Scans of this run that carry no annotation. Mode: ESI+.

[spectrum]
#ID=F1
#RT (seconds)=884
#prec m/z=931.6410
idx  mass  I(rel)
1  660.652  5
2  662.073  4
3  720.397  5
4  775.551  4
5  834.231  6
6  869.543  7
7  903.098  9
8  903.126  4
9  905.353  5
10  931.637  100

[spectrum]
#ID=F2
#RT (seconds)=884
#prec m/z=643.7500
idx  mass  I(rel)
1  133.083  21
2  245.043  38
3  253.217  31
4  339.042  100
5  386.129  33
6  394.190  21
7  454.292  33
8  469.092  26
9  522.925  21
10  527.454  21
11  549.362  24
12  559.497  21
13  559.513  23
14  577.117  27
15  582.881  44
16  623.417  28
17  624.148  27

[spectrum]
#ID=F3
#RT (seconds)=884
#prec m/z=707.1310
idx  mass  I(rel)
1  113.061  3
2  117.096  8
3  203.073  3
4  295.109  2
5  396.266  6
6  417.178  3
7  441.293  2
8  495.259  3
9  539.237  3
10  588.155  2
11  607.384  6
12  607.407  6
13  661.405  3
14  663.423  3
15  663.453  8
16  666.484  3
17  671.592  3
18  707.139  100

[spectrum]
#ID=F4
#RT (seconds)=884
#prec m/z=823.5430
idx  mass  I(rel)
1  233.148  40
2  289.202  60
3  389.237  36
4  437.108  38
5  453.103  36
6  505.824  36
7  544.453  40
8  559.481  56
9  682.413  50
10  705.554  36
11  710.093  48
12  765.116  38
13  786.589  100
14  793.859  80
15  806.489  36

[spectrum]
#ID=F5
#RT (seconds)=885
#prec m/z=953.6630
idx  mass  I(rel)
1  663.472  3
2  699.004  3
3  726.022  3
4  903.130  3
5  904.100  3
6  912.475  3
7  926.590  5
8  953.661  100

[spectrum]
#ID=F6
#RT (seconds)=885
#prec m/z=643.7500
idx  mass  I(rel)
1  177.113  30
2  325.039  27
3  334.136  32
4  387.135  24
5  437.295  48
6  459.233  25
7  459.274  24
8  471.440  28
9  532.399  30
10  559.504  46
11  559.520  100
12  562.359  28
13  569.340  25
14  607.794  25
15  626.547  59
16  629.484  27
17  632.133  38
18  632.299  48

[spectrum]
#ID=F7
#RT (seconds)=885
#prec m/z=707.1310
idx  mass  I(rel)
1  133.098  7
2  186.123  9
3  244.168  7
4  291.223  4
5  307.188  4
6  438.292  5
7  452.031  8
8  481.423  4
9  526.355  10
10  614.980  5
11  626.972  8
12  634.558  4
13  661.404  5
14  663.447  6
15  663.468  7
16  666.962  5
17  679.422  6
18  707.134  100

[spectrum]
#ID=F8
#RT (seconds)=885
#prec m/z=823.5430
idx  mass  I(rel)
1  155.958  6
2  175.134  6
3  399.286  6
4  426.344  6
5  464.232  5
6  493.384  6
7  531.766  6
8  609.415  6
9  620.991  6
10  753.883  6
11  762.236  17
12  772.136  8
13  786.097  5
14  790.044  6
15  805.199  5
16  823.546  100

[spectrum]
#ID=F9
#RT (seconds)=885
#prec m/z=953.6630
idx  mass  I(rel)
1  525.292  8
2  675.534  4
3  681.918  8
4  701.426  3
5  888.149  4
6  931.303  4
7  935.812  5
8  945.163  4
9  948.042  3
10  953.653  100

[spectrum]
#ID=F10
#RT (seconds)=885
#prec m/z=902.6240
idx  mass  I(rel)
1  499.340  1
2  691.894  1
3  902.619  100

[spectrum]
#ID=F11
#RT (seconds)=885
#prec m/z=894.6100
idx  mass  I(rel)
1  175.132  4
2  269.038  3
3  271.188  3
4  292.220  3
5  373.110  3
6  526.267  3
7  707.171  3
8  717.971  3
9  752.628  3
10  769.445  3
11  796.042  5
12  809.360  4
13  810.666  2
14  873.002  3
15  894.605  100

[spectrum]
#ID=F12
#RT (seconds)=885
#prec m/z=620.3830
idx  mass  I(rel)
1  169.089  93
2  171.120  60
3  172.954  67
4  205.078  80
5  247.054  60
6  491.327  87
7  492.318  73
8  546.698  60
9  557.445  83
10  585.532  83
11  603.515  60
12  615.918  100

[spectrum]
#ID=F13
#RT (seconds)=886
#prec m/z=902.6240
idx  mass  I(rel)
1  895.115  1
2  902.620  100

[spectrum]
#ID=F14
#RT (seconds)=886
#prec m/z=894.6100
idx  mass  I(rel)
1  262.180  3
2  351.254  4
3  355.065  4
4  610.090  6
5  610.943  3
6  636.422  3
7  715.446  3
8  790.923  3
9  809.486  3
10  842.920  3
11  894.602  100

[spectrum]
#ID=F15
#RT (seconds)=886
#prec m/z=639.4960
idx  mass  I(rel)
1  195.149  14
2  248.204  12
3  255.935  14
4  273.189  29
5  291.231  14
6  311.310  14
7  321.133  12
8  388.043  18
9  455.300  34
10  482.383  12
11  498.388  12
12  554.167  12
13  572.523  16
14  599.211  13
15  604.455  26
16  622.580  15
17  623.927  21
18  639.493  100

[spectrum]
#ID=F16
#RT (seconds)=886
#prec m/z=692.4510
idx  mass  I(rel)
1  206.133  34
2  255.235  78
3  259.147  33
4  283.262  31
5  432.252  31
6  449.281  41
7  474.703  43
8  497.288  38
9  524.017  31
10  603.070  48
11  610.979  100
12  648.599  81
13  672.886  33

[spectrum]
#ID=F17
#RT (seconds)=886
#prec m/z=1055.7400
idx  mass  I(rel)
1  371.114  6
2  560.555  4
3  588.057  4
4  603.810  5
5  749.538  8
6  811.541  5
7  932.910  4
8  941.778  4
9  971.756  4
10  1055.733  100

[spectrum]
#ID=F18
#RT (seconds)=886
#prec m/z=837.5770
idx  mass  I(rel)
1  115.074  33
2  189.057  60
3  195.088  29
4  262.193  29
5  486.372  40
6  547.577  30
7  559.523  100
8  560.513  66
9  560.541  37
10  641.417  39
11  648.459  27
12  704.710  44
13  716.475  40
14  753.440  34
15  774.530  36
16  809.565  43
17  820.600  26
18  837.570  64

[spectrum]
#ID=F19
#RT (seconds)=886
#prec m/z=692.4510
idx  mass  I(rel)
1  221.146  5
2  338.283  5
3  373.218  5
4  435.262  6
5  525.617  4
6  528.814  6
7  549.349  5
8  618.978  5
9  639.786  8
10  647.549  4
11  650.908  5
12  656.459  9
13  662.200  5
14  692.447  100

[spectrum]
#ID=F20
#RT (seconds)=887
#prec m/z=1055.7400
idx  mass  I(rel)
1  101.096  78
2  281.052  78
3  356.069  87
4  520.249  83
5  560.505  91
6  644.692  96
7  762.868  87
8  823.502  100
9  886.958  78
10  924.614  87
11  934.147  78
12  973.721  87
13  975.735  78
14  1014.654  78

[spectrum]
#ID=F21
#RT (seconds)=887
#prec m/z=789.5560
idx  mass  I(rel)
1  157.110  49
2  175.135  16
3  183.174  17
4  206.132  16
5  269.921  17
6  371.236  16
7  439.055  36
8  474.326  20
9  597.035  38
10  690.105  100
11  703.541  15
12  705.534  19
13  748.534  15
14  757.753  15
15  786.541  17

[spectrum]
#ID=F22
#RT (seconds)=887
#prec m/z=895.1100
idx  mass  I(rel)
1  297.281  7
2  297.940  7
3  346.063  6
4  351.239  10
5  420.276  8
6  489.348  10
7  530.435  7
8  616.578  8
9  624.331  6
10  631.517  6
11  682.460  8
12  757.008  9
13  809.185  7
14  845.111  6
15  854.439  6
16  855.013  6
17  859.676  6
18  895.115  100

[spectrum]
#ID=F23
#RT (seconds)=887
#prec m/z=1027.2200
idx  mass  I(rel)
1  376.052  6
2  629.411  10
3  646.980  7
4  830.094  8
5  873.926  5
6  921.154  8
7  922.998  8
8  987.451  6
9  1027.211  100

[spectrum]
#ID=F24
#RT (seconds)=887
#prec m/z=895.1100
idx  mass  I(rel)
1  542.415  3
2  549.244  6
3  602.627  2
4  655.517  3
5  715.605  4
6  797.730  3
7  811.070  3
8  811.105  2
9  855.528  4
10  855.946  5
11  873.219  4
12  895.109  100

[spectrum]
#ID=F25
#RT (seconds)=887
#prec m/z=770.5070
idx  mass  I(rel)
1  145.018  6
2  288.157  7
3  373.281  16
4  536.221  6
5  614.423  6
6  635.933  24
7  653.678  7
8  695.662  6
9  708.587  15
10  730.408  6
11  770.508  100

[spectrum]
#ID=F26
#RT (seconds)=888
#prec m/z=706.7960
idx  mass  I(rel)
1  183.208  4
2  273.212  11
3  315.216  9
4  347.243  5
5  389.307  7
6  426.798  5
7  468.343  4
8  518.513  8
9  541.434  7
10  551.309  5
11  585.588  7
12  587.437  6
13  616.434  6
14  639.518  5
15  663.451  10
16  704.668  6
17  705.026  6
18  706.799  100

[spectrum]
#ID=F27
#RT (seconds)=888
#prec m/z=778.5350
idx  mass  I(rel)
1  69.044  14
2  155.180  11
3  211.150  12
4  482.385  11
5  497.312  15
6  506.390  15
7  511.385  13
8  546.368  12
9  607.382  12
10  608.379  15
11  621.459  22
12  650.815  14
13  696.961  25
14  728.769  14
15  756.501  14
16  759.539  15
17  764.189  12
18  778.538  100

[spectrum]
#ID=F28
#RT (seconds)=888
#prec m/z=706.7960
idx  mass  I(rel)
1  155.109  39
2  185.111  26
3  224.144  30
4  272.941  24
5  302.218  100
6  308.206  23
7  367.207  40
8  376.088  28
9  427.414  34
10  454.230  29
11  463.001  40
12  480.414  66
13  553.956  26
14  560.491  68
15  607.382  54
16  607.406  26
17  661.413  24
18  663.441  24

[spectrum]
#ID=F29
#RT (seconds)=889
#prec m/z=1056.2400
idx  mass  I(rel)
1  283.055  4
2  637.104  5
3  856.310  4
4  869.108  4
5  903.635  4
6  941.595  6
7  951.453  4
8  1005.695  5
9  1008.599  4
10  1013.915  4
11  1053.665  4
12  1056.226  100

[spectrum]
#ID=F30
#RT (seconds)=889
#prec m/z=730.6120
idx  mass  I(rel)
1  296.263  66
2  301.214  86
3  347.001  69
4  431.087  100
5  443.108  66
6  533.380  72
7  690.974  62
8  702.481  62
9  703.582  72

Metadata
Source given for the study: cover crops
Preparation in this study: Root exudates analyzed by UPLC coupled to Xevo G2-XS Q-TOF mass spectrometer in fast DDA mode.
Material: root exudate
Dataset: CoverCrop RootExudates LCMS/MS DDA
Keywords: cover crops
